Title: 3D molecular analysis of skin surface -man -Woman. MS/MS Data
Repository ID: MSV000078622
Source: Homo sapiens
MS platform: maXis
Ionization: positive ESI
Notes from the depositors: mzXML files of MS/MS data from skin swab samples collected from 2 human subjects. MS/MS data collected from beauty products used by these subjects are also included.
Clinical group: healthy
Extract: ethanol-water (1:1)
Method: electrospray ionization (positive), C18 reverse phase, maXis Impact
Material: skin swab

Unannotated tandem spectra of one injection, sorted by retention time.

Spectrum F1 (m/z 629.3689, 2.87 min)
        mz          I
=====================
    83.069         47
    98.977         77
   120.081         61
   161.060         62
   164.046         69
   177.059         86
   197.051         52
   205.047        100
   251.087         55
   267.163         81
   267.960         62
   269.108         67
   295.081         47
   333.159         86
   341.191         72
   342.062         61
   342.206         66
   348.177         56
   351.098         81
   353.204         47
   365.034         53
   367.079         59
   389.105         70
   389.127         81
   390.123         70
   391.216         58
   414.168         91
   504.253         83
   505.183         47
   543.277         72
   567.280         50
   577.134         64
   586.258         50
   588.023         73
   597.943         59
   624.897         72

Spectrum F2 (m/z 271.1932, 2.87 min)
        mz          I
=====================
   119.084         78
   133.064         73
   133.083         80
   153.070         51
   160.135         97
   174.987         56
   180.970         51
   181.061         81
   183.078         93
   185.062         78
   190.918         88
   196.047         54
   197.966         61
   207.050         56
   211.072         41
   211.127         63
   215.087         59
   215.887         25
   219.098         80
   224.113         63
   230.223         69
   233.036         69
   233.222         49
   233.954         68
   242.264         32
   251.166         49
   253.105         56
   253.793         34
   254.145        100
   259.086         54
   269.129         75

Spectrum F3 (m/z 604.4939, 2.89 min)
        mz          I
=====================
   112.083         20
   125.063         21
   133.087         13
   136.072         13
   167.068         17
   182.053         19
   205.087         15
   261.140         16
   268.028         15
   283.154         15
   297.167         16
   305.156         28
   306.160         14
   325.173         15
   350.181         14
   363.105         16
   369.098         16
   371.097         14
   372.205         14
   389.274         18
   393.204         22
   405.193         15
   413.152         17
   455.254         16
   466.146         17
   466.180         16
   467.186         15
   477.579         22
   493.169         15
   495.492         14
   547.143         19
   547.327         31
   557.314         14
   587.331        100
   588.332         58
   589.345         20

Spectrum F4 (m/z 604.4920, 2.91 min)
        mz          I
=====================
   110.076         37
   111.044         34
   125.062         53
   141.066         28
   149.100         30
   161.020         30
   173.083         37
   181.052         39
   189.047         30
   206.984         32
   208.027         37
   221.133         32
   226.949         31
   240.128         30
   240.912         32
   249.095         31
   263.151         30
   279.014         29
   283.051         31
   283.168         30
   302.113         30
   309.155         43
   393.212         31
   469.046         32
   473.154         32
   473.673         35
   514.664         30
   520.677         38
   543.300         31
   545.203         34
   547.328         44
   548.343         30
   587.323        100
   588.336         51
   601.461         32
   602.179         35

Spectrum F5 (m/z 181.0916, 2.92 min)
        mz          I
=====================
   108.025         64
   123.005        100
   126.077         85
   136.079         53
   141.980         90
   142.028         83
   147.080         56
   153.054         88
   164.064         83
   165.088         69
   179.083         64

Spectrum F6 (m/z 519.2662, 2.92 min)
        mz          I
=====================
   109.063         87
   115.056         72
   132.042         49
   137.061         47
   139.093         59
   140.049         57
   159.076         62
   163.074         94
   169.072         56
   183.062         66
   213.046         78
   219.102         82
   221.138         60
   225.883         54
   233.735         66
   239.108         51
   265.095         68
   268.152         47
   278.087         85
   279.104         59
   293.143         84
   295.133         54
   300.131         62
   301.125        100
   323.148         50
   342.143         76
   391.712         50
   416.127         84
   432.122         47
   460.919         49
   476.119         54
   485.304         56
   492.820         47
   503.324         97
   504.610         63
   505.295         59

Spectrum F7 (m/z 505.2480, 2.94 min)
        mz          I
=====================
    86.944         51
   120.079         51
   129.066         70
   150.066         64
   162.024         56
   166.123         70
   191.143         78
   199.995         63
   209.150         51
   243.120         63
   246.064         55
   247.095         49
   254.057         55
   261.002         49
   261.054         62
   265.143         71
   284.150         52
   287.120         53
   292.020         52
   296.149         53
   311.121         70
   315.104         67
   323.070         53
   331.085         51
   347.183         55
   352.659         71
   361.654         64
   366.062         70
   383.427         82
   421.307         51
   443.165         59
   444.172         85
   484.178         64
   491.227        100
   502.117         52
   503.378         60

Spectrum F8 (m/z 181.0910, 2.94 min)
        mz          I
=====================
    97.968         64
   108.025         73
   109.065         59
   110.040         74
   119.017         59
   123.006         56
   123.054         27
   141.956         64
   144.905         64
   153.050         64
   154.831        100
   161.098         66
   163.115         56
   181.095         74

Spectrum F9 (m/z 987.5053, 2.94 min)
        mz          I
=====================
   155.101          7
   181.048          8
   205.045          6
   220.062          7
   272.120          8
   279.084          6
   289.021          8
   291.072          6
   293.119          6
   326.064          9
   343.093          7
   393.061          5
   425.487          6
   475.123          5
   486.159          6
   489.130          6
   491.157          7
   502.132          8
   503.145          6
   505.129        100
   506.133         51
   507.124          8
   507.211          6
   516.576          6
   523.142          8
   533.163          6
   575.219          6
   630.301          8
   656.987          6
   682.791          7
   685.211          6
   751.300          6
   860.659          6
   872.746         12
   876.742          7
   983.728          8

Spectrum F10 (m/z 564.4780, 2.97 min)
        mz          I
=====================
   133.083         41
   133.087         40
   154.094         35
   176.102         41
   177.109         41
   181.123         33
   221.124         50
   231.096         42
   237.001         34
   249.112         50
   268.139         41
   289.119         30
   298.218         46
   307.147         39
   311.044         31
   328.126         32
   353.219         37
   397.143         36
   397.294         37
   404.866         33
   412.683         32
   429.994         35
   433.148         30
   472.202         33
   475.026         44
   478.733         48
   479.129         33
   505.147         34
   508.790         52
   516.106         36
   519.071         38
   522.200         33
   537.038         36
   547.334        100
   548.340         73
   562.168         43

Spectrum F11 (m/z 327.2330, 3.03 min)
        mz          I
=====================
   103.053         40
   121.062         34
   128.962         36
   131.052         32
   133.064         34
   135.076         72
   137.060        100
   138.064         37
   152.065         52
   163.075         93
   177.065         39
   177.102         34
   183.078         40
   199.059         32
   202.075         40
   203.102         38
   219.116         34
   221.230         35
   236.109         34
   238.076         33
   239.023         38
   239.072         49
   242.109         33
   249.154         36
   249.255         37
   252.091         43
   265.121         35
   277.043         43
   282.087         44
   284.080         38
   291.116         43
   291.153         41
   295.131         99
   307.164         36
   325.223         32
   325.650         35

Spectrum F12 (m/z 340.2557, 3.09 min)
        mz          I
=====================
   109.063         58
   133.090         63
   139.074         50
   144.076         53
   157.100         50
   163.112         50
   181.047        100
   195.120         64
   212.985         54
   218.071         58
   234.156         60
   241.132         71
   253.160         58
   267.147         63
   278.921         63
   279.154         55
   292.101         46
   293.034         60
   297.089         66
   305.151         46
   320.158         55
   322.198         47
   323.091         71
   325.091         62
   329.180         75
   329.692         63
   330.191         60
   337.653         70
   338.107         60
   338.188         75

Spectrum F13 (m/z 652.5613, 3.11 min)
        mz          I
=====================
   117.091         61
   121.944         45
   123.045         52
   133.087         51
   176.107         57
   177.109         71
   207.139         48
   249.041         47
   253.147         68
   275.944         52
   281.099         60
   281.135         69
   285.134        100
   309.167         57
   310.174         57
   327.178         57
   344.105         59
   353.204         47
   389.184         79
   391.177         91
   393.188         76
   394.186         49
   401.198         48
   415.086         56
   422.463         51
   428.213         65
   441.281         63
   446.129         59
   482.074         47
   515.234         49
   530.138         84
   608.215         48
   616.800         68
   628.334         49
   635.386         47
   644.342         67

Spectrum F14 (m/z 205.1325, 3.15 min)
        mz          I
=====================
   104.062         42
   115.052         36
   145.063         15
   145.079         46
   148.045         39
   162.095         27
   171.102         22
   173.065        100
   180.117         23
   188.022         37
   189.060         39
   190.055         11

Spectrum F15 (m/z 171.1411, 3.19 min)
        mz          I
=====================
    94.032         25
    95.084         13
    97.099         37
   101.097         25
   106.964         29
   107.090         29
   110.973         34
   117.065         23
   125.096        100
   126.101         23
   126.950         33
   127.080         25
   130.968         12
   135.078         20
   143.109         29
   145.905         25
   152.173         23
   152.962         10
   169.059         26
   169.077         19

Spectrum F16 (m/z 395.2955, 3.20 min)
        mz          I
=====================
   136.116         40
   139.078         42
   153.018         33
   167.065         40
   191.864         27
   200.200         60
   206.083         55
   208.099         48
   211.093         72
   211.173         47
   212.088         38
   221.126         60
   229.010         37
   231.093         34
   237.870         39
   253.140         41
   272.120         34
   274.133         49
   281.242         28
   294.695         30
   299.129         49
   303.117         69
   305.088         30
   306.052         41
   313.164         41
   340.191         40
   348.749         37
   349.176         42
   350.122         67
   365.270         29
   367.880         34
   373.289         44
   377.124         44
   377.198         48
   393.183        100

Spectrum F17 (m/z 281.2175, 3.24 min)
        mz          I
=====================
    88.935         44
    95.061         38
   107.048         76
   109.097         38
   119.089         56
   133.099         49
   138.134         47
   147.079        100
   149.035         44
   151.072         39
   158.054         47
   163.061         40
   164.039         48
   165.088         57
   177.104         45
   182.943         49
   183.100         44
   185.043         39
   187.121         43
   189.118         43
   191.096         43
   205.120         41
   218.080         42
   219.935         55
   223.077         43
   243.024         39
   245.156         47
   250.082         59
   256.027         42
   259.089         54
   261.050         39
   263.128         39
   263.175         59
   268.090         53
   275.095         40
   279.109         73

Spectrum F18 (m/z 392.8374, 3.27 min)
        mz          I
=====================
   102.029         30
   119.050         36
   124.078         29
   133.079         36
   133.094         40
   138.064         48
   144.075         36
   166.087         47
   171.094         45
   175.933         36
   177.104         40
   178.059         32
   188.134         29
   199.121         42
   199.180         30
   205.076         39
   224.095         33
   227.169         36
   231.124         45
   235.101         31
   245.060         36
   254.143         86
   261.115         29
   262.190         39
   263.145         31
   289.211         40
   291.092         41
   292.067         41
   354.226         33
   362.222         36
   373.247         34
   376.230         44
   384.230        100
   391.154         31
   391.203         75
   391.257         35

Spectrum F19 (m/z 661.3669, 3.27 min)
        mz          I
=====================
    88.093         35
   104.062         36
   110.021         33
   121.135         35
   150.069         36
   151.039         40
   177.049         40
   177.120         33
   181.048        100
   195.067         34
   199.978         36
   207.133         42
   215.066         32
   216.994         42
   259.029         43
   271.107         48
   280.099         31
   283.091         35
   286.129         43
   311.090         49
   328.122         39
   331.110         37
   335.164         32
   341.037         32
   345.158         36
   381.100         36
   415.186         35
   457.133         33
   482.078         36
   487.257         42
   497.170         32
   552.131         32
   614.193         57
   628.255         47
   643.333         36
   657.574         54

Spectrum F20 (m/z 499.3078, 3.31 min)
        mz          I
=====================
   123.043         51
   130.036         51
   137.068         61
   151.038         54
   168.974         55
   181.043         64
   185.078         69
   186.087         55
   193.095         84
   223.107         75
   223.134         55
   232.250         54
   251.134         53
   297.126         63
   313.153         55
   319.066         64
   327.175         50
   331.117         64
   342.147         63
   347.090         50
   362.150         53
   365.137         53
   366.263         50
   372.125         64
   397.734         70
   415.157         54
   450.790         56
   463.161         65
   470.897         60
   478.219         54
   485.440         83
   493.581         70
   496.197         53
   496.255         54
   497.170        100
   497.242         60

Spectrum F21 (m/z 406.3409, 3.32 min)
        mz          I
=====================
   133.082         32
   151.043         27
   151.099         36
   155.093         36
   167.070         31
   177.102         36
   181.048         34
   182.043         31
   199.124         73
   201.148         30
   213.107         25
   218.098         27
   221.139        100
   222.139         36
   225.074         29
   265.166         26
   267.115         32
   267.742         36
   279.759         26
   300.152         31
   301.174         27
   319.226         32
   323.167         31
   328.216         29
   330.097         32
   343.212         37
   345.132         34
   350.122         27
   361.057         31
   368.201         30
   371.217         34
   373.128         29
   389.236         28
   390.269         31
   404.222         37

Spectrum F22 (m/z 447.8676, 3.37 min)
        mz          I
=====================
   120.081         44
   125.064         44
   149.057         38
   163.039         42
   186.068         61
   193.063         54
   232.117         55
   243.150         53
   250.091         53
   261.147         39
   265.166         38
   271.972         52
   276.150         42
   298.167         55
   298.672         54
   311.044         39
   332.183         39
   357.206         52
   367.106         43
   370.679         42
   397.179         39
   425.180         54
   426.214         59
   427.880         52
   428.263         40
   432.159         42
   433.140         50
   437.229         49
   439.252        100
   439.749         87
   440.251         70
   445.789         44

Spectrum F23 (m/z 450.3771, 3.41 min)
        mz          I
=====================
    95.051         57
   107.065         68
   122.087         41
   135.041         48
   155.093         87
   169.057         50
   177.108         99
   188.069         46
   199.126        100
   200.133         54
   209.097         47
   221.137         70
   243.157         62
   265.153         54
   267.088         47
   277.089         50
   280.069         39
   287.172         47
   298.166         61
   299.043         42
   305.040         44
   313.086         50
   317.082         39
   318.096         60
   372.263         58
   391.193         47
   391.256         44
   393.219         42
   406.239         57
   407.240         50
   415.052         46
   424.195         48
   431.200         40
   433.211         44
   435.267         39
   440.230         43

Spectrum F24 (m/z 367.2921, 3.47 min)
        mz          I
=====================
   135.085         57
   161.060         36
   167.065         46
   195.101         60
   197.115         43
   205.136         69
   213.121         37
   251.124         79
   252.128         43
   255.177         61
   264.962         54
   289.173         44
   292.166         46
   293.133         39
   296.224         43
   302.186         46
   306.136         56
   309.167        100
   310.157         41
   312.034         56
   331.237         56
   333.254         37
   334.679         66
   339.128         48
   341.143         48
   346.167         45
   347.146         46
   349.147         39
   349.195         51
   351.180         45
   353.118         59
   364.229         46
   365.136         36
   365.189         59
   365.195         88
   365.240         51

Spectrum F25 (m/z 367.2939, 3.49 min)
        mz          I
=====================
   118.075         21
   122.032         17
   131.082         17
   159.094         25
   167.073         22
   189.124         10
   194.054         21
   196.097         38
   203.004         19
   208.102         14
   217.824         19
   231.093         18
   242.831         12
   247.129         20
   251.122         20
   251.147         19
   252.141         19
   255.142         17
   262.093         14
   267.124         17
   290.105         26
   291.150         11
   292.163         19
   293.136         24
   302.096         19
   305.158         18
   307.146         20
   309.162         38
   313.181         15
   317.199         22
   318.202         18
   334.097         16
   348.162         18
   351.203         11
   365.191        100
   365.233         18

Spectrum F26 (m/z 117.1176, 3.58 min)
        mz          I
=====================
   113.947         51
   115.084        100

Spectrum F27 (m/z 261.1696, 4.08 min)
        mz          I
=====================
   105.034         97
   130.027         66
   149.074         74
   152.072         54
   191.138         75
   203.075         69
   218.130         58
   220.163         71
   223.054         58
   235.003         72
   245.000        100
   259.083         65

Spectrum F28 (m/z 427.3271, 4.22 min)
        mz          I
=====================
   119.085         56
   125.038         50
   147.982         38
   166.095         45
   177.088         53
   193.113         65
   193.977         50
   214.801         57
   233.061         44
   268.123         42
   276.090         41
   280.099         43
   285.094         47
   291.160         55
   299.939         42
   303.083         51
   310.132         47
   313.125         64
   315.072         55
   321.159         53
   324.976         51
   343.935         42
   352.289         48
   367.098         50
   367.262         42
   367.331         59
   374.190         43
   378.134        100
   390.167         53
   391.200         52
   392.237         38
   405.191         41
   407.200         51
   413.218         47
   417.326         51
   425.218         97

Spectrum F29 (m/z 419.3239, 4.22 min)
        mz          I
=====================
   121.062         17
   152.045         15
   164.077         13
   173.063         14
   185.789         16
   188.107         13
   189.044         14
   209.077         13
   213.109         29
   214.122         17
   227.128         26
   228.130         19
   229.130         15
   231.120         18
   245.136         44
   256.154         14
   263.090         16
   263.145         17
   275.958         15
   295.184         14
   297.081         20
   300.049         16
   303.152         14
   306.119         21
   363.276         18
   369.233         15
   375.203         14
   383.204         46
   386.210         15
   387.235         25
   391.201         15
   401.216        100
   402.214         28
   403.235         15
   417.145         25
   417.223         25

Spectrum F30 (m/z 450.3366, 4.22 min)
        mz          I
=====================
   134.092         12
   155.071          9
   163.118         11
   172.103          8
   184.043         10
   187.115          9
   204.145          9
   205.124          9
   213.180         11
   218.139          7
   227.135          7
   243.154         12
   274.080          7
   282.108         10
   289.096         10
   299.079         10
   301.098          8
   309.163         10
   314.970         12
   330.198          7
   333.163          7
   333.203          8
   359.116         10
   375.126          8
   384.098          7
   392.217          8
   404.178          8
   413.213         10
   414.298          9
   415.170         10
   417.269          9
   431.233          8
   431.944          9
   433.206        100
   434.207         17
   435.199         13

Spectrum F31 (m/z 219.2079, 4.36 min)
        mz          I
=====================
    82.031         19
    82.999          4
   119.087         36
   127.112         71
   127.152         10
   177.004         45
   183.080         35
   184.084         35
   192.141         15
   201.089         36
   201.147         87
   202.149         26
   203.151         28
   217.107        100

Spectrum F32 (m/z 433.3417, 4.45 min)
        mz          I
=====================
    97.100          5
   107.082          5
   119.048          5
   124.993          6
   125.097         21
   135.076          5
   143.104          5
   167.065          5
   171.105          4
   189.107          9
   204.054          4
   210.053          5
   227.127         68
   228.078          4
   228.136          5
   229.125          7
   245.137         58
   246.101          6
   247.152          7
   261.144          5
   267.163          5
   279.121          5
   314.197          4
   317.160          5
   391.181          6
   392.288          5
   395.262          5
   397.220         38
   401.258          6
   408.076          4
   415.133          4
   415.231        100
   416.237         22
   416.302          5
   417.232          5
   431.248          8

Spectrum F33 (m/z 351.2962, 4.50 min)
        mz          I
=====================
   112.039         13
   132.061         40
   133.959         28
   151.070         38
   161.098         38
   176.036         23
   184.103         33
   207.061         17
   229.137         35
   253.144         40
   254.815         40
   259.211         33
   261.082         27
   267.104         21
   268.129         35
   271.080         34
   275.151         28
   291.112         33
   293.170         40
   294.197         42
   311.128         22
   315.245         37
   327.992         20
   331.262         25
   332.208         18
   335.185         31
   340.221         33
   349.196        100
   349.223         25

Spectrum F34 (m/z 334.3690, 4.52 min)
        mz          I
=====================
   107.051         92
   137.061         84
   167.068         60
   191.107         31
   217.105         87
   243.129         53
   246.135         61
   269.137         55
   292.125         77
   315.270         55
   317.120        100
   320.849         85
   326.347         47
   334.366         74

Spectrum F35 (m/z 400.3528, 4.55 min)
        mz          I
=====================
   120.100         27
   149.029         30
   187.030         28
   240.168         24
   244.151         15
   247.001         31
   253.160         24
   257.133         24
   261.185         27
   265.153         25
   273.181         31
   285.167         37
   293.211         21
   296.050         11
   296.176         23
   300.200         25
   305.158         21
   311.065         20
   322.162         35
   325.923         18
   343.193         18
   357.206         15
   360.905         22
   362.268         10
   363.128         26
   372.186         31
   379.160         32
   381.220         24
   391.189         24
   398.219         29
   398.267        100
   398.806         14
   400.355         34

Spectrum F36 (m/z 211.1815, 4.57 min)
        mz          I
=====================
    95.086         44
   110.973         22
   113.065         46
   113.096         42
   123.103         28
   123.118         51
   128.035         28
   134.988         34
   141.987         36
   153.117         23
   154.049         50
   167.078         37
   178.070         51
   191.003         31
   191.066         40
   192.027         36
   193.124        100
   196.130         48
   199.059         48
   202.111         58
   209.078         41

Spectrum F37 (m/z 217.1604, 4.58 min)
        mz          I
=====================
    80.887         67
   123.994         82
   151.024         55
   167.931         57
   174.992        100
   177.086         67
   200.139         74
   202.131         92
   215.078         76

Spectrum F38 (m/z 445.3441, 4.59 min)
        mz          I
=====================
   116.061         49
   153.053         56
   171.063         62
   173.073         57
   176.070         65
   189.113         63
   211.090         51
   223.066         52
   227.123         57
   227.870         57
   245.144         60
   249.113         42
   249.139         51
   257.136         56
   259.134         43
   275.036         57
   289.136         56
   289.221         51
   305.238         46
   329.017         59
   339.300         67
   371.254         48
   381.757         49
   383.193         57
   383.251         62
   389.219         48
   393.282         63
   422.299         43
   427.236        100
   429.246         58
   429.288         56
   429.359         56
   430.250         52
   437.708         54
   443.234         47
   443.256         52

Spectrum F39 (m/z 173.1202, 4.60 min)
        mz          I
=====================
   130.970         33
   131.013         55
   132.003         70
   139.986         57
   155.102         72
   158.114         77
   164.077         30
   171.097        100

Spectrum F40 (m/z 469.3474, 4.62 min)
        mz          I
=====================
   110.973         37
   125.062        100
   133.083         36
   192.091         54
   249.110         45
   271.152         35
   272.106         28
   281.129         41
   296.080         50
   324.240         34
   326.052         27
   333.173         44
   335.940         26
   341.194         61
   353.241         39
   355.223         33
   372.259         28
   376.143         30
   377.024         32
   380.176         44
   383.161         43
   399.251         26
   412.428         51
   412.998         41
   413.330         27
   414.196         45
   419.205         36
   421.220         33
   422.896         29
   431.315         46
   439.116         33
   452.303         31
   463.691         31
   467.231         30
   467.273         33
   467.319         35
